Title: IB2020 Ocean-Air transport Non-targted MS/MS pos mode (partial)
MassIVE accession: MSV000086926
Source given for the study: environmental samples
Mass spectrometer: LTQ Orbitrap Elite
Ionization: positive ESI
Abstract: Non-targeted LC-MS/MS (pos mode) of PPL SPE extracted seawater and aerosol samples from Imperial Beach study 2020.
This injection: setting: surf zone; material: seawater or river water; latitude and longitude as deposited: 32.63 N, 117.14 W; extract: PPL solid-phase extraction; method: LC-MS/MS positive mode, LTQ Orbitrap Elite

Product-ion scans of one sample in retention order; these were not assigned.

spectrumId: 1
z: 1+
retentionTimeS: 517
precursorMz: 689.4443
data:
  575.3352: 1
  689.4414: 100

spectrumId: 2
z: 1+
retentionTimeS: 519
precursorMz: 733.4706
data:
  547.3092: 1
  633.3694: 1
  733.4677: 100

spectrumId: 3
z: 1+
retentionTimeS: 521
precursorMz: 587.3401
data:
  417.2425: 1
  431.2230: 34
  432.2263: 8
  587.3370: 100

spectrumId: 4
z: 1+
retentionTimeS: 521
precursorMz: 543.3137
data:
  184.0727: 1
  373.2186: 2
  383.2394: 1
  387.1976: 26
  388.2007: 4
  427.2284: 1
  543.3120: 100

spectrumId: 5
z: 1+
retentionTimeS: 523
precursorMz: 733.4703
data:
  184.0727: 1
  733.4688: 100

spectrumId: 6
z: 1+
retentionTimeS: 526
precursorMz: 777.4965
data:
  104.1065: 1
  184.0724: 1
  635.3460: 1
  777.4946: 100

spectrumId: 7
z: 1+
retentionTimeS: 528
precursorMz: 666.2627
data:
  75.0537: 27
  75.8960: 32
  87.9130: 31
  110.9869: 27
  169.9439: 26
  181.0118: 26
  184.0741: 100
  217.9430: 29
  350.0858: 28
  358.0343: 29
  506.4715: 33

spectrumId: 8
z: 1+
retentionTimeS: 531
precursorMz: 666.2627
data:
  86.0959: 4
  104.1064: 40
  184.0726: 100
  185.0763: 5
  520.3378: 4
  538.3483: 3

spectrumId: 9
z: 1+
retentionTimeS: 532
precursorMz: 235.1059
data:
  111.0533: 22
  151.0387: 57
  152.0420: 2
  235.1058: 100

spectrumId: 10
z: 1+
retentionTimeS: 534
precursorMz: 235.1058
data:
  111.0532: 17
  151.0386: 47
  235.1055: 100

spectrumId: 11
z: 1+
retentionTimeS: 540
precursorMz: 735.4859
data:
  419.2216: 1
  735.4835: 100

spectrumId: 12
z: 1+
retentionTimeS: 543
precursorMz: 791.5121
data:
  184.0723: 1
  463.2455: 1
  761.4863: 1
  791.5090: 100

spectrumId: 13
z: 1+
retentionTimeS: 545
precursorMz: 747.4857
data:
  747.4839: 100

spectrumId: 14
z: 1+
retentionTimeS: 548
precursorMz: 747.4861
data:
  717.4660: 1
  747.4832: 100

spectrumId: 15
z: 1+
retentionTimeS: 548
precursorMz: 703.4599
data:
  703.4574: 100

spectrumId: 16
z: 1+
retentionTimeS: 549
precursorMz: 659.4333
data:
  104.1060: 1
  625.3868: 2
  629.4146: 1
  659.4310: 100

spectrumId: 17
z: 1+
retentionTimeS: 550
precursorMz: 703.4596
data:
  375.1966: 1
  703.4575: 100

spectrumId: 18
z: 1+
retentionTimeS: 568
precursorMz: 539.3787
data:
  56.9735: 36
  58.9336: 39
  74.9674: 41
  119.1199: 43
  119.8841: 74
  130.1362: 43
  136.0228: 44
  158.8169: 43
  227.2037: 100
  301.7056: 45
  390.9386: 43
  417.1755: 65
  440.3853: 50
  536.4794: 50

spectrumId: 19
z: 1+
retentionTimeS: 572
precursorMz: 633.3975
data:
  57.0180: 9
  76.0367: 11
  83.0759: 11
  137.1744: 13
  181.2283: 16
  250.1054: 11
  282.1209: 12
  325.6999: 11
  364.3875: 12
  617.3822: 100

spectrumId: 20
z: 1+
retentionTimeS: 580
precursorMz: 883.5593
data:
  883.5566: 100
  883.7034: 3

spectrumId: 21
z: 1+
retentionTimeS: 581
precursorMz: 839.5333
data:
  839.5293: 100
  839.6644: 4
  839.7283: 4

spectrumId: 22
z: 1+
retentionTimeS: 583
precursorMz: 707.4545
data:
  508.2758: 1
  707.4520: 100

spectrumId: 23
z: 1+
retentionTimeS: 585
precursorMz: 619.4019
data:
  619.3998: 100

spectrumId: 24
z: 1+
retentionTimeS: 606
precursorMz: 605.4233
data:
  604.3918: 14
  605.4216: 100

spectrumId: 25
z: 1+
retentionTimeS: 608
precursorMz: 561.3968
data:
  560.3507: 1
  561.3304: 12
  561.4023: 100

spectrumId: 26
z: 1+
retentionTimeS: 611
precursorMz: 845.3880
data:
  231.8258: 2
  287.9506: 2
  629.8373: 3
  718.4761: 100
  719.4811: 24
  843.5413: 12

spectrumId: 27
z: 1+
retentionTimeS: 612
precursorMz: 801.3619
data:
  71.9966: 89
  178.1205: 91
  209.2069: 100
  247.7813: 86
  289.7062: 89
  449.1179: 90
  532.6935: 100
  542.5344: 99
  561.5344: 84
  632.1014: 95
  693.3098: 87

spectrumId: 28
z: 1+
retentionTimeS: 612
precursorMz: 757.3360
data:
  88.9058: 5
  135.0374: 6
  162.9598: 6
  185.0262: 6
  209.1251: 6
  250.1156: 6
  271.8398: 6
  275.1043: 6
  299.1889: 5
  315.3608: 6
  364.7094: 6
  420.8073: 6
  535.8335: 5
  630.4254: 100
  631.4308: 26
  647.4722: 6
  733.6298: 6

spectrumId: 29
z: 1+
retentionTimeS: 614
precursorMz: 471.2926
data:
  71.0852: 1
  85.1008: 1
  89.0592: 2
  124.9993: 2
  133.0851: 1
  169.0249: 1
  227.1997: 1
  275.0889: 2
  471.2884: 100

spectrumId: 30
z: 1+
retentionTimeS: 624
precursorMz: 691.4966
data:
  690.3800: 4
  690.4697: 2
  691.4937: 100
  691.6423: 3

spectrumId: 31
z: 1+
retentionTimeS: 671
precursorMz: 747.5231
data:
  747.5544: 100
  747.7219: 3

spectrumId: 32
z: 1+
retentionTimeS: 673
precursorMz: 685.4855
data:
  685.4836: 100
  685.6306: 3

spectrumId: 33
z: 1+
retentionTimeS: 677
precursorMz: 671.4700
data:
  471.2920: 1
  671.4686: 100

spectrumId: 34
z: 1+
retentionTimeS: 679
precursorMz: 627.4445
data:
  427.2653: 1
  627.4419: 100

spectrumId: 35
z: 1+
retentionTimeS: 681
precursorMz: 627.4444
data:
  427.2657: 1
  483.3285: 1
  627.4417: 100

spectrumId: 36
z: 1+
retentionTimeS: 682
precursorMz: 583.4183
data:
  439.3014: 1
  583.4163: 100

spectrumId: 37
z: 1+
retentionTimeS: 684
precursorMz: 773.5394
data:
  573.3573: 1
  773.5356: 100

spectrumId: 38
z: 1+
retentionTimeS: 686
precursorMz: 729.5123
data:
  529.3356: 1
  729.5107: 100

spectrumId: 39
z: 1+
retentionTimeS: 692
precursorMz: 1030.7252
data:
  227.1999: 100
  285.2054: 10

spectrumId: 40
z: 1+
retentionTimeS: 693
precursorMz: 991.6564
data:
  74.9317: 2
  75.0659: 2
  129.8652: 2
  130.0220: 2
  158.1806: 2
  165.0344: 2
  172.1911: 2
  211.2451: 2
  294.0975: 2
  317.8929: 2
  351.8570: 3
  470.5564: 2
  501.2965: 2
  688.2245: 2
  724.4973: 3
  991.6491: 100

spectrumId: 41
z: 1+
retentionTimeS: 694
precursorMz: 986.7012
data:
  53.0527: 2
  61.9025: 2
  71.9482: 3
  82.9588: 3
  119.0283: 3
  167.1394: 3
  227.1998: 100
  257.1935: 3
  285.2061: 19
  317.3601: 3
  382.9269: 2
  508.3712: 3
  515.8452: 3
  528.1735: 3
  543.9755: 2
  628.7613: 3
  683.9211: 4
  697.6208: 3
  703.0776: 3
  703.4081: 3
  707.7511: 3
  841.2058: 3
  847.1866: 4
  866.3146: 3
  986.6882: 21

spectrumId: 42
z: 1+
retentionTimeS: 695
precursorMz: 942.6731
data:
  227.1998: 100
  285.2049: 33

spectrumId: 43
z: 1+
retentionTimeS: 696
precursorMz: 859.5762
data:
  51.9553: 1
  55.9698: 1
  98.8564: 1
  100.1348: 1
  172.0821: 1
  197.0237: 1
  197.9000: 1
  254.0825: 1
  255.1957: 1
  260.9738: 1
  275.2043: 1
  341.8770: 1
  348.0919: 1
  364.0056: 1
  427.7039: 1
  457.2782: 1
  513.3357: 1
  581.7736: 1
  713.9438: 1
  859.5714: 100

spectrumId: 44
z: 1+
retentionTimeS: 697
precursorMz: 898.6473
data:
  227.1999: 100
  285.2050: 32

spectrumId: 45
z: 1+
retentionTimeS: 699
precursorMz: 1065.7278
data:
  1065.7222: 100
  1065.9158: 5
  1066.0043: 4

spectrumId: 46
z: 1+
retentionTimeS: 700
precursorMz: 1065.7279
data:
  51.9502: 2
  59.9271: 3
  64.0282: 3
  103.0571: 3
  111.9318: 2
  212.0158: 2
  282.7405: 3
  386.4187: 3
  408.0891: 3
  640.2650: 3
  661.6385: 3
  762.6929: 3
  816.0026: 3
  909.7597: 3
  1065.7236: 100

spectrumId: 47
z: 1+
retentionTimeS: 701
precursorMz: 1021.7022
data:
  1021.6972: 100
  1021.8822: 3
  1021.9619: 3

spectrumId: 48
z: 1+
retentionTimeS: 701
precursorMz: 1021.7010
data:
  1021.6974: 100
  1021.8823: 4
  1021.9626: 3

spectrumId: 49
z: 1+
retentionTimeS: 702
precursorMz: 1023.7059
data:
  1021.6965: 100
  1021.8819: 4
  1023.7023: 74

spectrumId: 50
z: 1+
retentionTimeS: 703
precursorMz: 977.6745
data:
  977.6715: 100
  977.8425: 4
  977.9214: 4

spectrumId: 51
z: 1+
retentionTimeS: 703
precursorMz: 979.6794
data:
  977.6705: 100
  977.8400: 4
  977.9206: 4
  979.6763: 59
